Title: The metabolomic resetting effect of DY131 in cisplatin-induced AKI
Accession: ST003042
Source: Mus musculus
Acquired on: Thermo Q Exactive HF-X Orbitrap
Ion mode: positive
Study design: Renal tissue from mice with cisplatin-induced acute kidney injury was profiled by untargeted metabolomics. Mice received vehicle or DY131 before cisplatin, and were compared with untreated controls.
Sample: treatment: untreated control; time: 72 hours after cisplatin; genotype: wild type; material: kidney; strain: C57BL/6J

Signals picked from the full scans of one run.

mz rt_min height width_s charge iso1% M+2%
244.1 4.36 6.8e5 5 1 10 -
546.3 4.36 6.3e5 5 1 27 -
806.6 4.36 3.8e5 10 1 58 -
385.3 4.39 5.3e5 5 1 32 -
361.3 4.41 1.4e6 5 1 27 21
621.3 4.41 3.6e5 5 1 32 25
122.1 4.42 6.1e5 15 - - -
223.1 4.44 4.6e5 21 - - -
127.1 4.46 3.5e6 13 - - -
130.1 4.46 5.9e5 4 - - -
246.2 4.47 3.7e6 4 1 12 -
74.1 4.47 9.3e5 4 - - -
526.3 4.47 6.3e5 4 1 28 4
99.1 4.49 8.8e5 20 - - -
104.1 4.55 1.8e6 6 1 4 -
583.3 4.55 5.8e5 4 1 26 -
341.3 4.55 3.9e5 4 1 26 -
90.1 4.63 4.7e5 6 - - -
89.0 4.64 1.5e6 12 - - -
231.1 4.64 3.7e5 7 - - -
100.1 4.66 3.5e5 44 - - -
232.2 4.71 3.9e6 5 1 11 1
166.1 4.74 1.4e7 5 1 9 -
120.1 4.74 7.9e6 5 1 8 -
103.1 4.74 6.6e5 5 - - -
158.1 4.75 9.0e6 5 1 7 -
155.0 4.75 5.1e5 4 - - -
152.1 4.77 1.2e7 4 1 5 -
284.1 4.77 6.7e6 4 1 10 -
188.1 4.77 1.8e6 5 1 12 4
205.1 4.77 1.4e6 5 - - -
104.1 4.79 4.3e6 4 - - -
322.1 4.79 7.7e5 5 1 11 -
306.1 4.79 7.5e5 5 - - -
130.1 4.79 5.9e5 3 - - -
132.1 4.80 2.4e7 5 1 5 -
86.1 4.80 4.2e6 5 - - -
220.1 4.80 3.6e5 10 - - -
135.1 4.82 1.6e6 5 - - -
104.1 4.85 4.2e8 6 1 5 -
207.2 4.85 6.3e6 4 1 9 -
104.4 4.86 9.2e5 7 - - -
247.2 4.88 4.6e5 5 - - -
221.2 4.89 2.1e7 4 1 10 -
118.1 4.91 1.4e8 5 1 5 -
235.2 4.91 4.6e6 4 - - -
140.1 4.91 1.4e6 5 - - -
144.1 4.91 1.1e6 5 - - -
257.1 4.91 7.1e5 5 - - -
127.1 4.91 6.7e5 5 - - -
156.0 4.91 6.2e5 5 - - -
199.1 4.94 4.4e5 6 - - -
132.1 5.00 1.5e7 6 1 6 -
86.1 5.00 3.8e6 6 1 5 -
116.1 5.00 1.8e6 5 - - -
98.1 5.00 5.4e5 4 - - -
117.1 5.03 3.8e5 7 - - -
218.1 5.06 4.4e6 4 1 10 -
282.1 5.08 1.8e6 4 1 14 -
206.1 5.08 3.8e5 21 - - -
136.1 5.09 5.2e6 14 - - -
181.0 5.09 5.1e6 22 1 6 -
222.1 5.09 1.6e6 22 1 8 -
165.1 5.11 1.2e6 23 - - -
130.1 5.11 1.2e6 18 1 5 -
138.1 5.12 1.4e7 4 1 7 -
150.1 5.15 6.1e6 6 1 4 4
133.0 5.15 1.1e6 6 - - -
260.1 5.17 1.4e6 4 1 12 -
202.1 5.18 4.1e5 12 - - -
205.1 5.20 4.5e5 4 - - -
203.1 5.22 8.2e5 4 - - -
120.1 5.25 4.8e7 9 1 5 -
162.1 5.25 6.9e6 7 1 5 -
102.1 5.25 6.5e6 6 1 4 -
116.1 5.25 4.6e5 9 - - -
84.0 5.25 4.3e5 6 - - -
176.2 5.26 5.3e5 5 - - -
246.0 5.28 4.1e5 11 - - -
126.0 5.29 2.7e8 4 1 2 4
167.0 5.29 2.7e7 4 1 4 4
251.0 5.29 2.2e7 4 1 3 8
137.1 5.29 1.7e7 5 1 8 -
143.0 5.29 5.0e6 4 - - -
501.1 5.29 4.8e6 4 1 13 15
626.1 5.29 3.4e6 4 1 18 22
276.1 5.29 2.6e6 5 1 10 -
108.0 5.29 2.4e6 4 - - -
376.0 5.29 2.1e6 4 - - -
876.1 5.29 1.5e6 4 1 34 26
751.1 5.29 1.2e6 4 1 43 26
518.1 5.29 4.9e5 4 - - -
813.6 5.29 3.7e5 5 1 66 -
1001.1 5.29 3.6e5 4 - - -
187.0 5.31 1.6e6 4 - - -
113.0 5.31 1.5e6 5 - - -
154.0 5.31 4.1e5 6 - - -
160.1 5.31 3.5e5 5 - - -
226.2 5.34 6.6e5 5 1 17 -
262.2 5.34 6.3e5 3 - - -
395.0 5.37 8.7e5 6 1 27 -
212.1 5.37 4.5e5 4 - - -
414.0 5.37 4.2e5 10 1 12 15
148.1 5.38 9.3e5 5 - - -
118.1 5.40 1.6e7 6 1 5 -
203.1 5.40 2.4e6 6 - - -
229.2 5.40 2.1e6 5 1 10 -
271.2 5.40 7.3e5 6 1 16 -
244.1 5.40 6.4e5 6 1 12 -
219.0 5.40 3.6e5 6 - - -
111.1 5.41 3.6e5 17 - - -
182.1 5.43 6.0e6 5 1 9 -
141.1 5.43 1.4e6 6 1 4 -
241.2 5.44 5.8e5 5 - - -
204.1 5.46 6.1e7 4 1 9 1
262.2 5.46 5.1e6 5 1 13 -
85.0 5.46 1.0e6 4 - - -
277.1 5.49 3.7e5 5 - - -
130.1 5.51 2.0e6 4 - - -
184.1 5.51 1.0e6 5 - - -
105.1 5.51 4.8e5 5 - - -
188.1 5.51 3.8e5 10 - - -
116.1 5.52 3.0e7 4 1 5 -
132.1 5.52 2.2e6 5 - - -
192.0 5.55 2.3e6 4 - - -
84.9 5.57 2.4e6 5 - - -
86.9 5.57 8.7e5 6 - - -
332.9 5.60 2.9e7 4 1 8 -
136.9 5.61 9.2e7 5 1 2 15
234.9 5.61 5.0e7 5 1 4 20
334.9 5.61 1.0e7 5 1 7 11
528.8 5.61 7.9e6 5 1 12 -
430.9 5.61 7.9e6 5 1 10 -
626.8 5.61 7.5e6 5 1 13 -
628.8 5.61 3.6e6 5 1 17 19
530.8 5.61 3.3e6 5 1 11 21
432.9 5.61 2.7e6 5 - - -
724.8 5.61 2.0e6 5 1 20 -
372.8 5.61 1.5e6 6 - - -
822.8 5.61 1.3e6 5 1 25 -
726.8 5.61 1.3e6 4 - - -
666.8 5.61 1.1e6 5 - - -
824.8 5.61 9.7e5 5 - - -
920.7 5.61 8.6e5 4 - - -
238.9 5.61 7.3e5 5 - - -
568.8 5.61 7.3e5 5 - - -
766.7 5.61 7.3e5 5 - - -
922.8 5.61 6.7e5 4 - - -
862.7 5.61 6.5e5 5 1 39 -
864.7 5.61 5.3e5 5 1 23 -
962.7 5.61 4.3e5 5 - - -
1018.7 5.61 4.3e5 4 - - -
434.9 5.61 4.2e5 5 - - -
80.0 5.61 4.0e5 6 - - -
192.9 5.61 3.9e5 7 - - -
316.9 5.61 3.6e5 8 - - -
176.9 5.63 1.9e7 8 1 1 21
290.9 5.63 2.0e6 6 1 5 28
764.7 5.63 8.1e5 5 1 28 -
470.8 5.63 7.9e5 6 - - -
668.8 5.63 6.6e5 5 - - -
374.8 5.63 5.5e5 6 - - -
140.9 5.63 5.2e5 5 - - -
486.8 5.63 4.3e5 5 - - -
472.8 5.63 4.3e5 6 - - -
960.7 5.63 4.2e5 5 - - -
584.8 5.63 3.8e5 5 - - -
94.9 5.64 6.5e6 10 - - -
96.9 5.64 8.8e5 10 - - -
156.0 5.66 4.2e5 5 - - -
102.1 5.69 1.1e6 11 - - -
104.1 5.71 4.4e6 25 1 5 -
248.1 5.72 3.4e6 4 1 10 -
120.1 5.74 5.6e6 12 1 5 -
271.1 5.74 4.2e5 4 1 11 -
130.1 5.75 6.6e5 29 - - -
218.1 5.75 3.7e5 4 1 10 -
118.1 5.78 8.6e5 26 - - -
205.1 5.82 1.4e6 4 - - -
181.0 5.82 1.2e6 30 - - -
230.1 5.83 1.4e6 4 1 8 4
151.1 5.85 1.7e6 5 1 6 -
76.1 5.86 2.4e6 6 1 3 -
160.2 5.86 1.1e6 5 - - -
85.1 5.88 3.2e6 5 - - -
84.1 5.88 3.5e5 5 - - -
245.1 5.89 6.2e6 5 1 9 5
283.1 5.89 1.9e6 4 1 9 8
184.1 5.89 1.8e6 5 1 6 20
201.1 5.89 9.3e5 5 1 9 -
148.0 5.91 4.4e5 13 - - -
187.1 5.93 7.3e5 4 1 15 -
176.1 5.93 4.2e5 4 - - -
126.1 5.94 6.3e6 7 1 6 4
109.1 5.94 1.7e6 7 - - -
143.1 5.94 1.3e6 4 1 9 -
132.1 5.94 6.8e5 5 1 15 -
160.1 5.96 4.0e5 13 - - -
129.1 6.02 5.7e6 4 - - -
96.0 6.02 4.7e5 25 - - -
